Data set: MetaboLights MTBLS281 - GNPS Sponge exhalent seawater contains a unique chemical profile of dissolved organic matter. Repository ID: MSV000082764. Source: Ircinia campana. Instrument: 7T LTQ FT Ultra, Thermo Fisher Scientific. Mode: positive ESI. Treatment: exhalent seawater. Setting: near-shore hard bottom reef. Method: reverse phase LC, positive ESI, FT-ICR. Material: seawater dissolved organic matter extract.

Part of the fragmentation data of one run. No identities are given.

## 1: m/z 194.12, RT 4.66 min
177.0038:9 176.0079:60 166.1000:8 152.9325:18 151.9616:10 151.1065:3 149.0064:100 148.0630:7 138.0253:5 135.0278:12

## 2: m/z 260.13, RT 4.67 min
243.0578:14 242.0062:100 241.2145:12 232.0201:14 224.1154:14 216.0443:12 214.0943:35 200.0322:10 198.1577:19 196.0078:19

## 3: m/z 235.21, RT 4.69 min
217.9772:18 217.0502:100 207.0242:10 192.9885:9 188.9991:15 178.9935:36 175.0807:74 174.1124:24 157.1514:10 147.0269:8

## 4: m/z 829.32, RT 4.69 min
812.2513:22 810.9974:100 792.9500:29 757.1430:19 749.3669:27 695.7343:23 649.7078:19 474.4116:18 348.3865:18 333.9129:17

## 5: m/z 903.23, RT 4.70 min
885.0735:100 884.0081:19 862.7925:16 859.4642:22 821.3270:28 711.3995:13 677.1416:13 670.1855:14 552.1489:13 469.1107:21

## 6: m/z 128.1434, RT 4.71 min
111.0145:100 109.9290:18 100.0274:4 98.9080:4 85.8702:4 82.8973:69 72.0244:7

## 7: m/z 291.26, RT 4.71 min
274.1286:52 273.0203:100 255.1182:9 249.1413:7 248.0237:12 247.0601:24 246.0125:9 245.1403:16 201.0084:6 128.0684:90

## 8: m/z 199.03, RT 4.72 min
181.0252:100 157.9335:36 120.9775:25 110.9487:21 106.9479:24 96.9367:41 95.0130:23 82.9716:41 81.0011:21 68.9007:19

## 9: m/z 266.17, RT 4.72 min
249.1125:23 248.1214:100 238.1076:6 230.0833:8 222.1869:12 220.1021:16 206.1151:6 198.1143:11 180.0499:11 149.8805:5

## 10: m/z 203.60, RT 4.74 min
187.1512:20 186.0368:100 185.0231:62 176.2204:38 175.0045:35 168.0516:21 162.0852:20 160.0488:24 158.1229:23 126.0413:46

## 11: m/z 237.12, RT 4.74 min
220.0590:23 219.0726:100 209.1239:12 195.0088:11 193.0393:9 191.9632:5 191.0140:21 178.0306:7 177.0803:8 166.0321:71

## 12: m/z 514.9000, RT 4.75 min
498.1556:25 497.0455:100 496.1400:80 480.0951:11 479.0456:18 478.1798:11 470.1558:14 469.1548:12 468.1845:15 452.0200:14

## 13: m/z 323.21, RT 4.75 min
306.1682:24 305.1328:100 295.2156:7 279.1281:18 277.0919:11 263.1889:5 261.1023:15 193.1116:18 192.1483:11 122.9611:5

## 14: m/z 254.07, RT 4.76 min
237.0808:14 236.0750:100 235.1117:75 210.0073:14 208.0424:16 194.0577:12 179.9809:38 161.9094:10 130.0222:9 101.9983:69

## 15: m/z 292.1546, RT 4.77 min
275.1238:43 274.0616:100 264.2229:7 256.1300:7 248.1307:20 247.0959:9 246.0420:14 232.1573:9 230.2131:6 128.0538:27

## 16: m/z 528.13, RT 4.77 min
510.9818:41 510.0705:100 509.2989:22 492.8903:15 492.0171:19 484.0587:13 483.1853:7 482.1212:7 464.1618:9 448.2449:8

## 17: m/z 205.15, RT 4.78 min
188.0750:9 187.0100:100 177.0360:31 169.0848:12 163.0316:15 161.8588:7 159.9773:49 158.9706:17 149.0390:6 145.0771:6

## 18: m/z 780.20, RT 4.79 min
762.1686:100 753.5395:22 744.2079:15 736.3709:35 735.3845:14 704.3142:13 700.3028:22 556.6273:18 518.6766:20 513.0192:14

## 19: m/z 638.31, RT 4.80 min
621.4903:11 620.9344:45 620.0608:100 594.2452:14 593.4440:6 592.1890:7 577.0428:6 576.3424:9 574.9772:7 529.1245:9

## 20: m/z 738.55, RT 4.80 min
721.2515:57 720.1130:100 710.3043:14 708.0248:15 706.2946:20 703.1584:16 694.3218:16 639.3425:20 527.6302:15 324.2438:16

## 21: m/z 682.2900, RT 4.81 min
665.0513:40 664.1291:100 662.0199:11 647.0650:16 646.2561:20 638.2007:15 629.2374:10 559.8337:13 558.0774:10 442.2027:15

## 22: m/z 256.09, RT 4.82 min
239.1768:10 238.0658:49 237.1031:18 222.0327:7 196.0910:7 182.0351:100 180.0190:9 150.0077:100 103.1263:7 101.9496:43

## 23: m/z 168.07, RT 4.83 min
150.9901:16 149.9498:54 139.9891:11 137.9577:10 126.9632:7 125.9530:100 125.0465:4 124.0309:8 111.9663:9 110.9144:5

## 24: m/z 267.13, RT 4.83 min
250.0900:18 249.0835:100 239.1408:5 231.2335:6 223.1982:10 221.0586:19 205.1967:5 193.2302:6 179.0963:5 165.9981:24

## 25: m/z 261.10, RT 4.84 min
244.0354:20 243.0804:79 242.3000:15 233.0626:8 229.1783:6 219.0339:100 217.0955:16 216.1277:9 215.1053:22 201.0639:10

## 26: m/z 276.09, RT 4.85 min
259.0409:22 258.0312:100 257.0812:21 239.9840:14 233.0764:9 232.1123:36 230.8586:11 230.1147:33 216.0395:10 204.0839:10

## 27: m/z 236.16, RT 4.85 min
219.0082:19 218.1006:100 208.2531:8 194.1239:12 192.1930:13 191.2132:8 189.9930:14 180.0214:5 176.0398:9 162.1824:5

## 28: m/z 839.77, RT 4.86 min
822.0334:76 821.0910:100 804.0678:24 793.3629:39 744.7816:24 738.9936:38 630.3013:44 608.1591:36 561.1734:24 442.1209:22

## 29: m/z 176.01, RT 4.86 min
167.1856:8 159.0100:35 157.9408:100 157.0313:15 147.9785:39 134.0283:36 132.9087:10 132.0717:8 130.0435:44 97.8973:9

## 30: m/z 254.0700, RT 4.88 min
237.0896:20 236.0379:22 222.0823:25 180.9526:7 179.9173:39 161.9464:11 129.9194:8 102.9712:9 102.0002:100 83.9034:8
